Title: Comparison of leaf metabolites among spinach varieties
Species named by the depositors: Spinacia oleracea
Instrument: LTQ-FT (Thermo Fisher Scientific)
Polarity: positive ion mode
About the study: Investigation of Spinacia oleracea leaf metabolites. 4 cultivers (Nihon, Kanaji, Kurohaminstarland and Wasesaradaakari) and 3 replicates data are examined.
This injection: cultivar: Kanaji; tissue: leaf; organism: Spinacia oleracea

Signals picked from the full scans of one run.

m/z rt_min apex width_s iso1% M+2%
189.020 2.95 5.2e3 10 - -
382.038 2.95 3.6e3 22 - -
810.320 2.95 3.3e3 15 - -
562.838 2.98 8.5e3 46 - -
1125.686 2.98 7.0e3 48 - -
117.590 2.98 4.5e3 14 - -
812.377 2.98 3.6e3 24 - -
377.036 3.01 6.9e3 25 - -
378.030 3.04 3.0e4 22 - -
1361.764 3.04 8.4e3 31 - -
215.849 3.04 7.6e3 17 - -
117.589 3.04 4.1e3 14 - -
309.998 3.10 2.7e4 12 - -
541.273 3.10 4.9e3 17 - -
811.402 3.13 1.1e4 29 - -
844.458 3.18 5.6e3 15 - -
359.748 3.21 9.5e3 67 - -
625.276 3.21 7.9e3 31 - -
405.216 3.21 4.7e3 82 - -
405.197 3.30 9.9e3 83 - -
554.264 3.30 6.7e3 23 - -
810.432 3.33 3.0e4 34 - -
309.998 3.33 3.0e4 21 - -
188.019 3.33 1.8e4 53 - -
829.892 3.33 1.1e4 50 - -
1080.553 3.33 9.9e3 48 139 -
611.299 3.33 6.4e3 50 - -
381.036 3.36 3.0e4 144 - -
382.029 3.36 2.0e4 102 - -
553.931 3.36 1.7e4 31 - -
304.637 3.36 1.0e4 33 - -
117.590 3.36 5.5e3 38 - -
405.209 3.40 1.6e4 38 - -
539.616 3.40 1.6e4 21 - -
188.019 3.40 1.3e4 20 - -
394.330 3.40 1.1e4 12 - -
811.351 3.40 6.4e3 12 - -
378.029 3.44 3.9e4 43 - -
359.743 3.44 1.6e4 14 - -
359.751 3.44 1.4e4 20 - -
405.461 3.44 1.1e4 40 - -
1102.734 3.44 8.1e3 14 - -
378.017 3.44 5.4e3 31 - -
810.936 3.47 2.8e4 28 27 -
189.018 3.53 1.4e4 14 - -
609.243 3.53 9.7e3 19 - -
810.470 3.53 5.6e3 14 - -
376.050 3.53 5.5e3 28 - -
469.354 3.53 4.5e3 21 - -
311.001 3.56 6.4e3 12 - -
189.018 3.59 1.4e4 40 - -
540.620 3.59 9.2e3 39 - -
117.591 3.59 6.0e3 14 - -
1219.567 3.59 6.0e3 16 - -
1080.555 3.64 7.0e3 14 - -
812.922 3.64 5.6e3 38 - -
269.809 3.67 5.3e3 14 - -
1101.645 3.67 3.3e3 12 - -
553.931 3.76 1.5e4 24 - -
188.021 3.76 6.8e3 33 - -
811.453 3.76 4.0e3 19 - -
553.249 3.76 3.6e3 20 - -
379.047 3.76 2.7e3 33 - -
985.318 3.82 8.3e3 23 - -
541.282 3.87 2.5e4 69 - -
547.935 3.87 8.7e3 27 126 -
1361.267 3.87 7.8e3 45 - -
269.813 3.87 7.5e3 57 - -
611.215 3.90 3.2e3 15 - -
553.596 3.93 3.6e4 39 - -
304.637 3.93 1.2e4 49 - -
553.583 3.93 4.8e3 14 - -
625.277 3.96 8.4e3 50 - -
359.754 3.96 7.5e3 39 - -
579.271 3.99 7.1e3 60 - -
1125.688 3.99 6.5e3 25 - -
540.629 3.99 3.9e3 10 - -
405.438 3.99 3.1e3 24 - -
376.031 4.02 4.3e4 106 - -
610.268 4.02 1.8e4 53 - -
188.020 4.02 1.7e4 25 - -
609.243 4.02 1.1e4 15 - -
311.995 4.02 1.1e4 85 - -
378.020 4.02 8.0e3 59 - -
311.001 4.02 5.4e3 12 - -
305.144 4.02 5.4e3 29 - -
810.435 4.05 4.4e4 57 89 -
415.198 4.05 2.1e4 48 - -
415.449 4.05 1.8e4 20 - -
189.018 4.05 1.7e4 14 - -
810.451 4.05 1.7e4 27 92 -
117.590 4.09 8.4e3 10 - -
235.183 4.12 2.6e4 8 - -
818.916 4.15 1.6e4 177 - -
235.182 4.18 2.3e4 9 - -
812.421 4.18 2.3e4 94 - -
405.461 4.18 1.2e4 17 - -
380.038 4.18 9.5e3 35 - -
405.467 4.18 4.0e3 21 - -
553.243 4.18 3.8e3 23 - -
